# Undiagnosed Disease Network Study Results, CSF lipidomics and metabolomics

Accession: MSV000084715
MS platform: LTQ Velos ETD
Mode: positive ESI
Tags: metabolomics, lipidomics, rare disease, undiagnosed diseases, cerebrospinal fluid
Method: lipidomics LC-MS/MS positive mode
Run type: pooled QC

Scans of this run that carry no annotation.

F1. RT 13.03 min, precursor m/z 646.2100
strong (>30%): 597.1127
medium (5-30%): 225.0728 357.0692 358.2553 359.1423 372.1674 373.0659 374.1986 375.0948 447.1920 449.1105 595.9851 611.1137
weak (<5%): 223.0805 224.0681 226.0833 355.1048 356.1018 371.0726 446.3858 448.1351 581.2349

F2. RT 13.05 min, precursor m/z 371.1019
strong (>30%): 266.9997 285.0105 355.0707
medium (5-30%): 149.0453 281.0518 299.0622
weak (<5%): 91.0569 223.0658 268.9788 339.0391

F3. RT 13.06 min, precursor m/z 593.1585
strong (>30%): 355.0565
medium (5-30%): 371.0785 576.9947
weak (<5%): 221.0787 281.0234 574.3671 575.4025 585.1711

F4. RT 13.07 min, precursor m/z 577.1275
strong (>30%): 149.0450 221.0848 281.0517 299.0618 355.0706 400.9851
medium (5-30%): 147.0661 167.0562 225.0435 239.0958 266.9999 285.0105 326.9656 344.9768 415.0364 418.9967
weak (<5%): 118.9212 152.1868 210.0466 389.9297 426.5092 507.9952

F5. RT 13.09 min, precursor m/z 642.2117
strong (>30%): 237.0795 355.0706
medium (5-30%): 221.0831 223.0643 266.9967 281.0505 285.0120 299.0624 341.0182 359.0298 371.1037
weak (<5%): 93.0725 149.0466 210.1821 238.2036 449.9688 451.5143 507.6653 543.4871 573.6339 605.6978 615.6637

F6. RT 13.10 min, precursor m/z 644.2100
strong (>30%): 595.0662
medium (5-30%): 223.1173 225.0967 357.0255 371.0310 373.0465 445.0374 447.1103 593.8312 609.1521
weak (<5%): 224.0962 297.0971 355.1563 356.1271 372.0582 446.1254 521.1484 579.0638

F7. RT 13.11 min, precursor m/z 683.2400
strong (>30%): 295.1633 327.8599 435.5273 439.4360 462.1124 540.9659 549.2359 562.3083 571.3702 594.9865 609.4507 612.7001 623.3409 647.8607 667.1368
medium (5-30%): 196.9652 357.3568 455.5233 457.3782 469.1537 483.0960 625.7770

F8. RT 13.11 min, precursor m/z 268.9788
strong (>30%): 268.9822
medium (5-30%): 213.1651
weak (<5%): 109.0366 109.8564 113.1511 147.0973 193.7904 195.8083 226.1925 251.9686 252.9668 255.8003

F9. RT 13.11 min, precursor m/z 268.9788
strong (>30%): 213.2231 251.2041
medium (5-30%): 177.2024 181.2014 199.1292 209.1863 222.0817 233.1502 241.1526 241.8475 242.9244 253.9852
weak (<5%): 81.0784 100.1113 119.1577 121.0795 137.1107 153.1707 161.1953 169.0713 223.0497 227.1791

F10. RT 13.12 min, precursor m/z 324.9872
strong (>30%): 324.9875
weak (<5%): 309.9633

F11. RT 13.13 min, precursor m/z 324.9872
strong (>30%): 307.2296
medium (5-30%): 97.0936 114.1358 153.1288 169.0789 181.1033 195.2078 207.1714 209.2451 211.1898 223.1799 236.9763 241.2917 247.1786 265.2323 267.2790 269.1524 279.2570 282.2808 283.1719 293.2626 308.2329

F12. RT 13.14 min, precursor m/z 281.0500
strong (>30%): 263.1355 281.0483
medium (5-30%): 151.0810 153.1679 207.1326 221.1525 223.1371 235.1420 245.2818 264.1482 267.0374
weak (<5%): 109.1141 157.0159 167.1568 169.1915 179.1945 183.1590 205.1003 219.0287 224.2770 239.1888 249.1684

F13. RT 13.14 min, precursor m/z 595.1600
strong (>30%): 157.9239 212.8796 248.9836 309.9606 380.0838 449.9025

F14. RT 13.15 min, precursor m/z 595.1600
strong (>30%): 355.0532 356.1271 357.1739
medium (5-30%): 371.0784 372.0994 373.0880 535.1871 537.3432 576.5765 577.4956 579.0585
weak (<5%): 163.1314 289.0895 363.2359 436.9407 465.3233 479.2999 510.8195 521.1865 532.2001 536.6009 558.4483

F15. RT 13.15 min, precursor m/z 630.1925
strong (>30%): 223.0644 281.0520 355.0708
medium (5-30%): 207.0328 225.0434 267.0000 285.0107 299.0619 341.0190 371.1020
weak (<5%): 149.0456 175.0921 239.2692 258.0649 297.0830 359.0280 371.7506 406.0366 418.7142 429.0899 579.9020 599.8115

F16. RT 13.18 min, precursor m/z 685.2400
strong (>30%): 280.7665 667.4384 668.6136
medium (5-30%): 306.6832 390.1443 430.1022 463.0621 469.3601 475.2747 555.3676 567.1546 569.4157 594.6312 596.9947 598.0059 600.2781 616.5178 625.3433 627.3481 631.7707 642.7363 655.0354

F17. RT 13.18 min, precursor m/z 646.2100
strong (>30%): 597.0814
medium (5-30%): 225.0898 357.1759 358.0382 359.1148 372.1732 373.1195 374.1036 375.0721 447.0749 449.0659 581.0034 595.2282 596.2120 611.1465 629.4419
weak (<5%): 223.2355 224.1391 355.3223 370.9613 448.1038 618.2226

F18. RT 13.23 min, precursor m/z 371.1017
strong (>30%): 266.9996 285.0103 355.0704
medium (5-30%): 268.9774 281.0521
weak (<5%): 91.0576 114.8523 122.0855 148.1928 149.0452 173.1463 299.0640 339.0373

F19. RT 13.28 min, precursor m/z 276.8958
strong (>30%): 218.1495 219.2764 259.2332
medium (5-30%): 119.0845 135.1270 139.0857 149.1755 157.1636 172.0779 177.1934 181.1898 213.1308 215.1766 216.1877 217.0405 220.1825 221.2375 233.1487 241.2601 245.2160 249.3114 260.1324

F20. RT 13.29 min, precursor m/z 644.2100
strong (>30%): 373.1545 595.1404 627.3766
medium (5-30%): 225.1269 325.3098 326.0629 327.1137 343.0691 355.0302 356.0824 357.0953 371.1077 445.0763 446.3459 447.2063 459.3720 559.0229 584.2786 594.3573 609.1726 626.0717 636.1118

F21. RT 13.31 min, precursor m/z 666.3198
strong (>30%): 649.1173
medium (5-30%): 445.0771 463.1181 486.9911 505.0353 546.6209 547.2789 607.2714 647.9730
weak (<5%): 347.1506 348.0570 403.1490 420.8862 504.0064 545.4567 581.1177 588.7260 589.3461 606.5627 608.3967 621.2393 647.3115

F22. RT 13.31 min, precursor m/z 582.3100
strong (>30%): 324.0707 325.0739 326.0679
medium (5-30%): 205.0344
weak (<5%): 203.0375 204.0412 344.0781 582.3126

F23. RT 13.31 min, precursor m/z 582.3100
strong (>30%): 324.1349 325.1504 326.0560

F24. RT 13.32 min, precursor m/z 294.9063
strong (>30%): 276.8960 294.9066

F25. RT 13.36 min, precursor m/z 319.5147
strong (>30%): 276.8736
medium (5-30%): 263.0560 277.8480 287.2964 301.1198 302.1331
weak (<5%): 95.1178 111.1354 127.1464 137.0868 147.0795 151.0786 156.8006 191.1284 259.1770 260.1014 261.1935 262.1421 273.2291 278.9634 283.1971 294.8734

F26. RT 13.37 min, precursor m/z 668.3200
strong (>30%): 651.0900
medium (5-30%): 447.1324 507.1314 548.4481 549.1694 591.2140 649.7662
weak (<5%): 489.1538 506.1671 578.2310 583.0640 583.8999 590.4420 599.3990 607.6329 608.4857 609.2458 632.0574 647.9466 651.9062 653.5004 659.6984

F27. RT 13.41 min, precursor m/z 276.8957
strong (>30%): 218.2074 259.1535
medium (5-30%): 60.9945 89.1081 165.1649 167.0375 203.0556 217.1316 219.1482 233.1092 235.1813 242.0446
weak (<5%): 121.1242 139.0923 149.0467 150.0992 157.1118 177.1837 213.1090 241.2006 249.1350 260.1223

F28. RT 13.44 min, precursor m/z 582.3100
strong (>30%): 324.0708 325.0740 326.0679
medium (5-30%): 205.0345
weak (<5%): 203.0377 204.0413 344.0784 582.3150

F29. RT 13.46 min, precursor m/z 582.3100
strong (>30%): 324.1215 325.1279 326.0677
weak (<5%): 327.0594

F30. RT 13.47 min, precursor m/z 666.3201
strong (>30%): 504.9815 547.1194 621.1309 648.6928 649.3974
medium (5-30%): 303.1663 444.9152 462.9394 487.0364 581.0145 589.2585 590.7074 603.2182 605.5543 606.2969 607.2083 608.2574 609.1876 622.2411 631.0172 631.6417 647.5914
